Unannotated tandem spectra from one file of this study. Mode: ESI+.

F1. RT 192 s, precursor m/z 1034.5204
```
- 243.1013  80
- 257.1241  90
- 282.1119  272
- 296.1961  44
- 300.1223  187
- 428.1815  43
- 446.1922  48
- 461.2757  1000
- 462.2791  99
- 552.3140  42
- 556.2402  192
- 574.2509  371
- 589.3347  58
- 699.3824  51
- 717.3932  117
- 742.3770  41
- 752.3613  109
- 770.3722  263
- 771.3754  57
- 851.4297  109
- 869.4406  542
- 870.4438  135
```

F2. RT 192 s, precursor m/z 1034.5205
```
- 243.1014  96
- 257.1241  81
- 282.1119  302
- 296.1962  59
- 300.1223  227
- 445.2079  42
- 446.1920  48
- 461.2757  1000
- 462.2791  104
- 552.3138  41
- 556.2404  241
- 574.2508  409
- 575.2543  71
- 589.3348  51
- 699.3825  68
- 717.3932  156
- 752.3615  143
- 770.3721  328
- 771.3754  50
- 851.4299  115
- 869.4405  596
- 870.4442  167
```

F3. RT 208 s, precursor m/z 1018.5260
```
- 168.0655  60
- 257.1241  187
- 296.1233  53
- 296.1961  71
- 302.1378  147
- 424.1825  46
- 430.1971  161
- 447.2235  81
- 461.2755  1000
- 462.2790  102
- 558.2558  646
- 559.2594  70
- 589.3344  59
- 655.3085  44
- 699.3823  65
- 717.3931  168
- 726.3820  67
- 754.3772  439
- 755.3804  76
- 836.4189  47
- 853.4458  732
- 854.4487  148
```

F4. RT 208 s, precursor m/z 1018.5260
```
- 168.0654  63
- 257.1240  180
- 296.1232  53
- 296.1960  65
- 302.1378  144
- 424.1823  51
- 430.1969  163
- 447.2234  74
- 461.2755  1000
- 462.2788  95
- 558.2556  634
- 559.2592  70
- 589.3342  56
- 655.3084  47
- 699.3823  68
- 717.3929  161
- 726.3819  63
- 754.3771  439
- 755.3802  72
- 836.4188  50
- 853.4454  757
- 854.4487  150
```

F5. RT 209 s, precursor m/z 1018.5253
```
- 168.0654  69
- 257.1241  181
- 296.1233  53
- 296.1960  66
- 302.1378  140
- 424.1825  47
- 430.1971  154
- 447.2235  77
- 461.2755  1000
- 462.2790  104
- 558.2558  644
- 559.2593  72
- 589.3344  55
- 655.3085  49
- 699.3823  74
- 717.3929  164
- 726.3820  68
- 754.3772  473
- 755.3803  74
- 836.4189  52
- 853.4457  766
- 854.4487  155
```

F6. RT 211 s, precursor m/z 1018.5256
```
- 168.0655  68
- 257.1242  182
- 296.1234  52
- 296.1961  63
- 302.1379  141
- 424.1827  44
- 430.1972  158
- 447.2237  70
- 461.2757  1000
- 462.2791  95
- 558.2560  631
- 559.2596  66
- 589.3345  60
- 699.3826  70
- 717.3932  181
- 726.3822  69
- 754.3774  465
- 755.3807  78
- 825.4507  50
- 836.4191  49
- 853.4460  793
- 854.4490  161
```

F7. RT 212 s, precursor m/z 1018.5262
```
- 168.0655  51
- 257.1241  164
- 296.1234  54
- 296.1961  58
- 302.1379  138
- 430.1972  156
- 447.2237  74
- 461.2757  1000
- 462.2791  105
- 558.2560  653
- 559.2596  65
- 589.3344  53
- 655.3088  46
- 699.3827  60
- 717.3932  143
- 726.3823  70
- 737.3505  47
- 754.3774  466
- 755.3806  75
- 836.4192  50
- 853.4460  737
- 854.4491  152
```

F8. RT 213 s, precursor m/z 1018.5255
```
- 168.0655  63
- 257.1241  169
- 296.1233  45
- 296.1960  60
- 302.1378  137
- 424.1825  45
- 430.1971  149
- 447.2236  66
- 461.2755  1000
- 462.2790  90
- 558.2558  627
- 559.2595  61
- 589.3343  54
- 655.3085  47
- 699.3823  52
- 717.3930  147
- 726.3821  66
- 754.3772  448
- 755.3804  74
- 836.4190  46
- 853.4457  698
- 854.4488  135
```

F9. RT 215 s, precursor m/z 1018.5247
```
- 168.0654  54
- 257.1241  169
- 296.1233  54
- 296.1961  54
- 302.1378  138
- 424.1825  44
- 430.1971  137
- 447.2236  73
- 461.2756  1000
- 462.2790  98
- 558.2558  594
- 559.2594  64
- 589.3344  49
- 655.3084  46
- 699.3824  44
- 717.3931  138
- 726.3820  58
- 754.3772  404
- 755.3805  69
- 836.4187  45
- 853.4457  653
- 854.4488  130
```

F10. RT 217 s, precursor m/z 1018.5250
```
- 168.0655  56
- 257.1241  167
- 296.1233  44
- 296.1961  55
- 302.1378  133
- 424.1825  40
- 430.1971  146
- 447.2236  68
- 461.2756  1000
- 462.2790  81
- 558.2559  591
- 559.2593  58
- 589.3345  42
- 655.3085  42
- 699.3824  51
- 717.3931  141
- 726.3821  56
- 754.3773  420
- 755.3806  64
- 836.4189  45
- 853.4458  662
- 854.4488  122
```

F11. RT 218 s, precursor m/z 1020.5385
```
- 168.0655  95
- 257.1242  270
- 296.1234  69
- 296.1962  88
- 302.1380  205
- 424.1827  68
- 430.1973  203
- 447.2238  97
- 461.2758  299
- 462.2792  276
- 463.2914  1000
- 464.2948  101
- 558.2561  818
- 559.2596  259
- 591.3502  65
- 719.4093  205
- 726.3824  77
- 754.3776  577
- 755.3809  235
- 853.4462  887
- 854.4493  428
- 855.4520  125
```

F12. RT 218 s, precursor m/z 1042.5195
```
- 1041.5103  393
- 1042.5223  1000
```

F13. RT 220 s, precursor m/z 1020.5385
```
- 168.0655  121
- 257.1241  297
- 296.1961  90
- 302.1379  213
- 303.1412  111
- 430.1971  166
- 431.2005  144
- 447.2236  85
- 461.2756  1000
- 462.2791  942
- 463.2820  183
- 558.2559  562
- 559.2595  650
- 560.2623  163
- 717.3931  88
- 718.3967  188
- 754.3771  204
- 755.3807  525
- 756.3834  227
- 853.4455  212
- 854.4491  919
- 855.4518  495
```

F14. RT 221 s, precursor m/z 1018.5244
```
- 168.0654  62
- 197.1283  42
- 257.1240  185
- 296.1233  53
- 296.1960  67
- 302.1378  155
- 424.1824  47
- 430.1970  160
- 447.2236  75
- 461.2755  1000
- 462.2789  96
- 558.2557  632
- 559.2593  67
- 589.3343  54
- 699.3824  67
- 717.3929  153
- 726.3820  67
- 754.3771  429
- 755.3803  64
- 836.4187  48
- 853.4455  707
- 854.4488  154
```

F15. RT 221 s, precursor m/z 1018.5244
```
- 168.0654  60
- 257.1241  179
- 296.1233  53
- 296.1960  70
- 302.1378  142
- 424.1824  44
- 430.1971  157
- 447.2236  74
- 461.2755  1000
- 462.2789  92
- 558.2557  634
- 559.2592  66
- 589.3343  53
- 699.3823  53
- 717.3930  158
- 726.3820  66
- 737.3503  45
- 754.3771  437
- 755.3804  66
- 825.4506  43
- 853.4456  699
- 854.4487  135
```

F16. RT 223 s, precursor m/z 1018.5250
```
- 168.0655  53
- 197.1284  43
- 257.1241  156
- 296.1234  47
- 296.1961  50
- 302.1379  139
- 430.1972  155
- 447.2238  66
- 461.2757  1000
- 462.2791  90
- 558.2560  596
- 559.2595  61
- 589.3345  47
- 655.3088  44
- 699.3828  51
- 717.3932  139
- 726.3821  61
- 754.3774  411
- 755.3807  65
- 825.4510  40
- 853.4460  666
- 854.4490  124
```

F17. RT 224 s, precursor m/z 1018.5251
```
- 168.0654  59
- 197.1282  46
- 257.1240  167
- 296.1232  53
- 296.1959  59
- 302.1377  140
- 424.1823  43
- 430.1969  145
- 447.2234  70
- 461.2754  1000
- 462.2787  88
- 558.2556  558
- 559.2591  60
- 589.3340  43
- 655.3083  42
- 699.3823  43
- 717.3928  126
- 726.3817  56
- 754.3768  378
- 755.3801  57
- 853.4453  567
- 854.4485  112
```

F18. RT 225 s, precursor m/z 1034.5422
```
- 257.1241  400
- 302.1379  284
- 430.1972  289
- 461.2758  203
- 475.2913  585
- 476.2947  545
- 477.2708  144
- 477.3068  812
- 558.2559  1000
- 559.2595  466
- 669.3244  463
- 732.4121  152
- 754.3771  526
- 755.3804  358
- 768.3929  161
- 769.3967  147
- 853.4457  226
- 854.4487  251
- 867.4612  632
- 868.4647  591
- 869.4669  292
- 1034.5464  226
```

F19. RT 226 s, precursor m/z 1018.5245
```
- 168.0654  57
- 257.1240  178
- 296.1232  48
- 296.1960  68
- 302.1377  137
- 424.1824  43
- 430.1969  146
- 447.2234  74
- 461.2754  1000
- 462.2788  104
- 558.2556  600
- 559.2592  68
- 589.3342  54
- 655.3082  42
- 699.3821  49
- 717.3928  145
- 726.3818  61
- 754.3770  415
- 755.3801  72
- 836.4185  44
- 853.4454  656
- 854.4485  138
```

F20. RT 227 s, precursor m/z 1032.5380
```
- 168.0655  59
- 257.1241  189
- 296.1234  53
- 302.1379  155
- 310.2117  60
- 424.1825  43
- 430.1971  153
- 447.2236  72
- 461.2757  51
- 475.2913  1000
- 476.2947  103
- 558.2559  621
- 559.2595  83
- 603.3501  49
- 655.3087  52
- 713.3981  63
- 731.4087  160
- 754.3771  289
- 755.3801  50
- 768.3928  189
- 867.4614  675
- 868.4646  180
```

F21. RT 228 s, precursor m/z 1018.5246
```
- 168.0654  52
- 197.1283  42
- 257.1241  170
- 296.1232  51
- 296.1960  58
- 302.1378  143
- 430.1970  145
- 447.2235  72
- 461.2755  1000
- 462.2789  85
- 558.2557  606
- 559.2592  68
- 589.3344  46
- 699.3822  63
- 717.3929  148
- 726.3818  66
- 737.3505  42
- 754.3771  435
- 755.3803  65
- 836.4187  45
- 853.4457  689
- 854.4487  131
```

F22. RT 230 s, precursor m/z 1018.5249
```
- 168.0655  57
- 257.1241  167
- 296.1233  55
- 296.1961  63
- 302.1379  134
- 430.1972  163
- 447.2236  73
- 461.2757  1000
- 462.2790  92
- 558.2559  633
- 559.2595  70
- 589.3345  48
- 655.3086  48
- 699.3824  62
- 717.3931  150
- 726.3821  63
- 737.3506  42
- 754.3774  448
- 755.3806  76
- 836.4191  42
- 853.4460  710
- 854.4490  135
```

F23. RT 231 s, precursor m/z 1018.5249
```
- 168.0655  66
- 257.1241  180
- 296.1233  57
- 296.1961  66
- 302.1379  142
- 430.1971  146
- 447.2237  78
- 461.2756  1000
- 462.2791  105
- 558.2559  642
- 559.2595  73
- 589.3344  53
- 655.3087  45
- 699.3825  63
- 717.3931  157
- 726.3821  60
- 754.3773  418
- 755.3806  76
- 825.4507  47
- 836.4189  46
- 853.4460  754
- 854.4490  163
```

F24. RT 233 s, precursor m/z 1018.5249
```
- 168.0655  60
- 257.1242  173
- 296.1234  54
- 296.1962  65
- 302.1380  145
- 430.1972  166
- 447.2238  79
- 461.2758  1000
- 462.2791  94
- 558.2561  672
- 559.2596  71
- 589.3347  61
- 655.3090  50
- 699.3828  69
- 717.3932  166
- 726.3822  75
- 754.3774  450
- 755.3807  77
- 825.4507  49
- 836.4193  50
- 853.4460  768
- 854.4493  141
```

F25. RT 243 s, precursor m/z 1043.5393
```
- 91.9267  9
- 257.1240  23
- 302.1378  22
- 430.1975  24
- 431.2003  15
- 484.2913  95
- 485.2949  79
- 558.2559  51
- 559.2593  59
- 741.4120  14
- 754.3768  26
- 755.3803  62
- 756.3835  39
- 853.4448  20
- 854.4489  149
- 855.4514  69
- 892.4537  95
- 893.4572  72
- 1024.5094  21
- 1025.5322  186
- 1026.5354  50
- 1043.5435  1000
```

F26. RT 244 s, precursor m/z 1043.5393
```
- 257.1243  7
- 302.1377  12
- 355.2339  6
- 430.1969  13
- 484.2921  24
- 485.2951  52
- 558.2559  34
- 559.2596  31
- 727.3857  5
- 741.4114  6
- 755.3798  40
- 756.3837  6
- 853.4453  16
- 854.4488  71
- 855.4517  26
- 892.4537  82
- 893.4571  77
- 894.4597  7
- 953.4067  6
- 1025.5320  200
- 1026.5352  52
- 1043.5435  1000
```

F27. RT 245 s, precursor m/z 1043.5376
```
- 257.1241  18
- 430.1971  14
- 431.2000  7
- 484.2913  49
- 485.2949  51
- 558.2556  32
- 559.2589  25
- 727.3850  6
- 754.3764  24
- 755.3810  35
- 756.3825  5
- 853.4449  17
- 854.4486  61
- 855.4521  29
- 892.4532  42
- 893.4571  33
- 1024.5104  18
- 1025.5327  168
- 1026.5344  55
- 1043.5433  1000
```

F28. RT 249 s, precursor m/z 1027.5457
```
- 1026.5352  115
- 1027.5472  1000
```

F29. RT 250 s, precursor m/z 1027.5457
```
- 1026.5355  148
- 1027.5471  1000
```

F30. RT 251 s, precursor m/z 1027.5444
```
- 991.3248  6
- 1027.5472  1000
```

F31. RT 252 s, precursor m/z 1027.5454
```
- 91.9276  6
- 470.2761  12
- 558.2565  6
- 959.3893  7
- 991.3259  8
- 1027.5474  1000
```

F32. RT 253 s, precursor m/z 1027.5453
```
- 470.2757  29
- 558.2548  7
- 754.3771  6
- 853.4452  6
- 959.3865  5
- 981.3695  14
- 992.3264  7
- 1027.5474  1000
```

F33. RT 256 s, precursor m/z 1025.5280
```
- 91.9268  6
- 1025.5331  1000
```

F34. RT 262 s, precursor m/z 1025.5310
```
- 171.0915  8
- 558.2556  8
- 559.2589  9
- 755.3793  7
- 854.4481  9
- 855.4520  7
- 995.4223  7
- 1025.5331  1000
```

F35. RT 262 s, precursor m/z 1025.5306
```
- 755.3794  8
- 854.4490  10
- 995.4224  9
- 1025.5332  1000
```

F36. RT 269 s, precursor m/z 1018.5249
```
- 168.0654  57
- 257.1240  160
- 296.1233  50
- 296.1960  64
- 302.1378  135
- 424.1823  52
- 430.1969  117
- 447.2234  84
- 461.2755  1000
- 462.2787  96
- 558.2556  623
- 559.2593  56
- 589.3344  63
- 699.3822  57
- 717.3929  127
- 726.3815  78
- 737.3500  48
- 754.3767  440
- 755.3806  70
- 825.4503  52
- 853.4452  712
- 854.4483  159
```

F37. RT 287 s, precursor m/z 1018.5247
```
- 168.0654  50
- 257.1240  164
- 296.1232  51
- 296.1960  58
- 302.1378  137
- 424.1824  51
- 430.1970  159
- 447.2236  64
- 461.2755  1000
- 462.2788  99
- 558.2557  625
- 559.2595  62
- 589.3342  54
- 655.3084  44
- 699.3823  69
- 717.3928  177
- 726.3818  65
- 737.3506  48
- 754.3768  450
- 755.3805  72
- 853.4452  761
- 854.4485  178
```

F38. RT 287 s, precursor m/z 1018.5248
```
- 168.0654  54
- 257.1240  179
- 296.1232  53
- 296.1960  68
- 302.1378  135
- 430.1969  157
- 447.2234  68
- 461.2755  1000
- 462.2788  95
- 552.3133  40
- 558.2557  620
- 559.2593  70
- 589.3340  53
- 655.3085  45
- 699.3821  59
- 717.3927  154
- 726.3818  57
- 754.3767  426
- 755.3802  78
- 836.4189  46
- 853.4453  751
- 854.4483  158
```

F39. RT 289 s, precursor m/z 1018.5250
```
- 168.0654  56
- 257.1241  183
- 296.1232  69
- 296.1961  54
- 302.1378  135
- 430.1970  156
- 447.2236  71
- 461.2755  1000
- 462.2788  93
- 558.2557  604
- 559.2593  83
- 589.3344  64
- 699.3821  63
- 717.3926  159
- 726.3818  65
- 737.3504  55
- 754.3768  453
- 755.3803  83
- 825.4505  68
- 836.4181  51
- 853.4452  792
- 854.4484  180
```

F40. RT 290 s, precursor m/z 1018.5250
```
- 168.0656  57
- 257.1241  182
- 296.1233  57
- 296.1958  52
- 302.1378  145
- 430.1970  134
- 447.2236  57
- 461.2755  1000
- 462.2787  101
- 540.2446  56
- 552.3134  56
- 558.2557  676
- 559.2595  73
- 589.3342  54
- 699.3821  79
- 717.3926  167
- 726.3817  82
- 754.3766  424
- 755.3805  83
- 836.4189  57
- 853.4451  729
- 854.4484  157
```

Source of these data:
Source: Methylobacter tundripaludum
MS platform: Q-Exactive
Preparation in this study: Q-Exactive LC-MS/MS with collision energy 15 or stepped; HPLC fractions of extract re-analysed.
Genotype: wild type
Method: collision energy 15
Dataset: Methylobacter Natural Product Discovery
Repository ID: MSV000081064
